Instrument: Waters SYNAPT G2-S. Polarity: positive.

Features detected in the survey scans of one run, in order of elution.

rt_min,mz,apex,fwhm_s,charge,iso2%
2.86,185.023,2.0e2,5,-,-
2.86,275.937,1.8e2,5,-,-
2.87,365.178,6.0e2,4,-,-
2.87,88.023,5.8e2,20,-,-
2.87,248.968,3.1e2,48,-,-
2.87,254.919,2.9e2,7,-,-
2.87,164.128,2.6e2,38,-,-
2.87,376.849,2.5e2,12,-,-
2.87,331.847,2.3e2,13,-,-
2.87,178.990,2.0e2,12,-,-
2.87,252.923,1.9e2,8,-,-
2.89,209.982,6.0e2,29,-,-
2.89,318.869,3.8e2,16,-,-
2.89,366.863,3.0e2,6,-,-
2.89,320.900,2.6e2,9,-,-
2.91,290.075,5.8e2,17,-,-
2.91,194.008,4.4e2,8,-,-
2.91,280.036,2.7e2,19,-,-
2.91,371.161,2.7e2,9,-,-
2.91,239.163,2.6e2,10,-,-
2.91,130.018,2.5e2,19,-,-
2.91,108.960,2.2e2,18,-,-
2.91,242.923,1.8e2,7,-,-
2.91,152.000,1.5e2,7,-,-
2.92,232.894,2.6e2,19,-,-
2.92,318.904,2.6e2,16,-,-
2.92,95.974,2.1e2,20,-,-
2.92,153.478,2.1e2,10,-,-
2.92,356.907,2.0e2,6,-,-
2.92,246.906,2.0e2,17,-,-
2.94,267.952,1.2e3,87,1,-
2.94,171.100,9.7e2,32,-,-
2.94,100.025,6.3e2,56,-,-
2.94,115.980,3.5e2,9,-,-
2.94,131.930,3.2e2,33,-,-
2.94,223.989,2.3e2,21,-,-
2.94,86.964,2.0e2,23,-,-
2.96,247.893,6.5e2,12,-,-
2.96,275.887,5.3e2,12,-,-
2.96,273.956,3.4e2,16,-,-
2.96,328.890,3.3e2,34,-,-
2.96,309.942,2.7e2,14,-,-
2.96,153.999,2.3e2,7,-,-
2.96,348.896,2.3e2,10,-,-
2.96,98.962,1.9e2,8,-,-
2.98,474.834,2.7e2,31,-,-
2.98,160.988,2.4e2,5,-,-
2.98,412.854,2.1e2,7,-,-
2.98,184.962,1.9e2,9,-,-
2.99,312.891,2.7e2,16,-,-
2.99,144.994,2.4e2,25,-,-
2.99,264.963,2.1e2,8,-,-
2.99,548.840,2.1e2,10,-,-
3.01,192.940,4.9e2,39,-,-
3.01,252.944,3.0e2,9,-,-
3.01,264.899,2.8e2,12,-,-
3.01,370.841,2.2e2,9,-,-
3.03,369.082,3.7e2,7,-,-
3.03,318.866,3.5e2,24,-,-
3.03,150.113,3.3e2,17,-,-
3.03,135.004,2.6e2,11,-,-
3.03,190.993,2.0e2,9,-,-
3.03,182.903,1.5e2,9,-,-
3.04,280.871,3.7e2,17,-,-
3.04,193.979,2.7e2,9,-,-
3.04,274.915,2.2e2,31,-,-
3.04,163.076,1.6e2,8,-,-
3.07,222.961,5.1e2,29,-,-
3.07,189.001,2.8e2,27,-,-
3.07,286.921,2.1e2,11,-,-
3.07,126.983,2.0e2,11,-,-
3.07,213.012,1.5e2,6,-,-
3.09,216.943,4.3e2,17,-,-
3.09,244.935,2.6e2,8,-,-
3.09,132.976,2.5e2,7,-,-
3.09,204.026,2.2e2,6,-,-
3.09,369.352,1.8e2,7,-,-
3.11,199.181,7.9e2,11,-,-
3.11,393.209,6.1e2,9,-,-
3.11,236.027,5.7e2,11,-,-
3.11,233.967,3.4e2,9,-,-
3.11,202.896,3.2e2,59,-,-
3.11,375.855,2.5e2,21,-,-
3.11,89.507,1.4e2,9,-,-
3.12,327.200,1.8e3,12,1,-
3.12,344.227,9.8e2,4,-,-
3.12,97.029,6.4e2,15,-,-
3.12,231.893,3.7e2,8,-,-
3.12,157.084,2.6e2,38,-,-
3.12,302.905,2.0e2,10,-,-
3.14,208.986,6.0e2,21,-,-
3.14,246.863,3.8e2,15,-,-
3.14,302.894,3.6e2,19,-,-
3.14,180.992,3.0e2,10,-,-
3.14,112.007,2.9e2,18,-,-
3.14,241.884,2.3e2,7,-,-
3.16,138.964,3.9e2,8,-,-
3.16,383.119,3.5e2,18,-,-
3.16,320.902,3.2e2,16,-,-
3.16,210.951,3.1e2,74,-,-
